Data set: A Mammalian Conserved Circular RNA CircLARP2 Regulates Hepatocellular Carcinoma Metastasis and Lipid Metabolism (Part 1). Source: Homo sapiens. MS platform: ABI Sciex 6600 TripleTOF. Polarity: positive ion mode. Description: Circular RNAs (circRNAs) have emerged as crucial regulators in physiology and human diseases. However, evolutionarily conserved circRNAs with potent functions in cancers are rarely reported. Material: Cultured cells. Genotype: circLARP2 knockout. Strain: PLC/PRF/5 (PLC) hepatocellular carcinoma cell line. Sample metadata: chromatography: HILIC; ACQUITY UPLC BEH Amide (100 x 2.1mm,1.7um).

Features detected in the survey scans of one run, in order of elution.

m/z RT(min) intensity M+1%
715.731 8.88 1.0e4 72
858.773 8.88 1.0e4 -
781.158 8.88 8.8e3 -
716.147 8.88 8.5e3 -
717.727 8.88 7.7e3 -
1073.337 8.88 5.8e3 -
437.902 8.88 5.5e3 -
660.981 8.88 5.4e3 -
782.706 8.88 4.8e3 -
613.621 8.88 3.8e3 -
861.170 8.88 3.6e3 -
613.910 8.88 3.6e3 -
660.674 8.88 3.5e3 -
860.870 8.88 3.5e3 -
858.569 8.88 3.4e3 -
249.053 8.88 2.8e3 -
780.518 8.88 2.4e3 -
859.273 8.88 2.3e3 -
780.884 8.88 1.0e4 -
953.968 8.88 8.8e3 -
954.082 8.88 8.8e3 -
715.646 8.88 8.3e3 116
954.411 8.88 7.4e3 -
1073.586 8.88 5.6e3 -
298.094 8.88 5.6e3 -
1073.465 8.88 5.1e3 -
717.562 8.88 4.2e3 -
954.528 8.88 3.9e3 -
782.971 8.88 3.8e3 -
956.748 8.88 3.2e3 -
264.053 8.88 2.9e3 -
783.160 8.88 2.8e3 -
116.069 8.88 2.7e3 -
111.055 8.88 2.6e3 -
251.094 8.88 2.1e3 -
1075.836 8.88 2.1e3 122
715.899 8.88 1.3e4 -
859.071 8.88 7.3e3 -
660.823 8.88 6.5e3 -
401.140 8.88 5.1e3 -
956.401 8.88 4.2e3 -
858.468 8.88 2.7e3 -
369.247 8.88 2.1e3 -
176.124 8.90 3.2e3 -
222.027 8.90 3.1e3 -
207.058 8.90 2.2e3 -
349.247 8.90 2.2e3 -
715.815 8.90 1.2e4 -
954.301 8.90 8.4e3 -
858.667 8.90 7.8e3 64
742.298 8.90 3.5e3 -
956.527 8.90 2.8e3 -
1075.952 8.90 2.2e3 -
956.859 8.90 2.1e3 -
954.189 8.90 9.9e3 -
780.972 8.90 7.5e3 -
780.612 8.90 6.0e3 -
298.184 8.90 5.5e3 -
782.798 8.90 5.2e3 -
861.073 8.90 4.3e3 -
1076.216 8.90 2.6e3 -
118.086 8.90 2.1e3 -
427.102 8.91 1.2e4 -
437.907 8.91 6.3e3 -
860.973 8.91 5.6e3 -
717.644 8.91 4.9e3 -
717.813 8.91 4.7e3 -
233.169 8.91 2.4e3 -
662.440 8.91 2.4e3 -
858.583 8.91 2.0e3 -
343.145 8.92 1.1e4 -
447.246 8.92 7.4e3 53
1073.329 8.92 3.9e3 -
1075.969 8.92 2.5e3 -
1076.085 8.92 2.2e3 -
670.365 8.94 3.3e3 -
157.080 8.94 2.3e3 -
447.585 8.95 5.9e3 -
858.965 8.95 3.9e3 -
171.149 8.95 2.6e3 -
344.141 8.95 2.3e3 -
340.025 8.95 2.1e3 -
340.031 8.95 3.0e3 -
782.972 8.95 3.0e3 -
717.893 8.95 2.7e3 -
335.688 8.95 2.1e3 -
232.167 8.96 7.2e3 -
438.235 8.96 5.8e3 40
1073.345 8.96 3.3e3 -
328.681 8.96 2.7e3 -
249.051 8.96 2.7e3 -
780.696 8.96 6.0e3 -
343.648 8.96 5.0e3 -
715.805 8.96 4.2e3 -
956.743 8.96 2.5e3 -
780.890 8.97 3.8e3 -
157.080 8.97 2.1e3 -
715.976 8.97 2.8e3 -
858.571 8.97 2.5e3 -
670.866 8.97 2.3e3 -
146.981 8.98 3.6e3 -
447.578 8.99 4.4e3 -
656.349 8.99 4.1e3 104
192.031 8.99 2.5e3 -
663.354 8.99 2.1e3 -
158.092 9.00 2.6e3 -
279.157 9.00 2.1e3 -
368.143 9.00 1.1e4 -
123.055 9.00 3.5e3 -
205.085 9.00 3.1e3 -
858.969 9.00 2.9e3 -
349.242 9.00 2.6e3 -
685.282 9.00 8.1e3 -
656.843 9.00 3.7e3 -
368.140 9.01 9.6e3 -
953.857 9.01 2.3e3 -
686.281 9.02 3.1e3 -
158.164 9.02 2.7e3 -
170.091 9.02 9.5e3 -
98.983 9.02 4.7e3 -
149.022 9.02 4.2e3 -
343.143 9.02 1.7e4 -
369.145 9.02 2.9e3 -
447.913 9.03 2.5e3 -
438.241 9.04 4.6e3 -
83.060 9.04 2.1e3 -
222.027 9.04 2.4e3 -
250.092 9.05 1.3e4 -
656.345 9.05 4.0e3 82
249.055 9.05 2.9e3 -
284.028 9.05 2.2e3 -
428.032 9.05 2.1e3 -
74.096 9.06 4.7e3 -
338.338 9.06 2.1e3 -
258.109 9.06 4.4e3 -
298.185 9.07 5.9e3 -
369.141 9.07 2.6e3 -
447.580 9.08 4.9e3 -
111.074 9.08 2.3e3 -
438.236 9.08 4.6e3 -
348.068 9.08 3.0e3 -
157.080 9.09 2.5e3 -
241.028 9.09 2.3e3 -
206.054 9.10 1.8e4 -
232.168 9.10 7.4e3 20
401.142 9.10 4.7e3 -
343.645 9.10 4.6e3 -
158.090 9.11 2.4e3 -
157.077 9.11 2.6e3 -
189.133 9.11 2.1e3 -
401.144 9.12 5.3e3 18
582.211 9.12 2.5e3 -
656.848 9.12 3.3e3 -
326.009 9.12 2.4e3 -
249.055 9.13 2.1e3 -
499.295 9.13 2.2e3 -
447.246 9.14 4.2e3 -
371.654 9.14 3.3e3 -
166.060 9.14 2.8e3 -
111.054 9.14 2.4e3 -
149.021 9.15 3.4e3 16
264.052 9.15 2.5e3 -
194.118 9.15 2.1e3 -
242.644 9.15 2.8e3 -
656.347 9.16 3.2e3 -
123.055 9.16 2.5e3 -
157.081 9.16 2.1e3 -
686.279 9.17 3.6e3 -
371.654 9.17 2.8e3 17
438.234 9.18 3.2e3 -
582.205 9.18 2.6e3 -
166.062 9.18 2.4e3 -
72.043 9.18 2.1e3 -
656.845 9.18 2.1e3 -
356.153 9.19 2.1e3 -
222.026 9.20 2.7e3 -
205.087 9.20 2.4e3 -
437.907 9.21 4.4e3 -
279.160 9.21 2.2e3 -
218.187 9.21 6.0e3 -
158.164 9.22 3.7e3 9
338.341 9.22 2.2e3 -
192.031 9.22 2.7e3 -
329.143 9.22 2.1e3 -
158.091 9.23 2.2e3 -
176.121 9.23 5.6e3 -
326.014 9.24 2.8e3 -
111.091 9.24 3.8e3 -
428.033 9.24 2.5e3 12
298.095 9.25 7.4e3 -
401.143 9.25 4.9e3 -
147.112 9.25 3.9e3 -
242.640 9.25 3.4e3 -
264.051 9.25 2.4e3 -
149.022 9.26 4.2e3 7
685.277 9.27 1.1e4 -
258.111 9.27 2.9e3 -
343.143 9.27 1.1e4 -
359.186 9.27 6.5e3 -
222.026 9.27 2.6e3 -
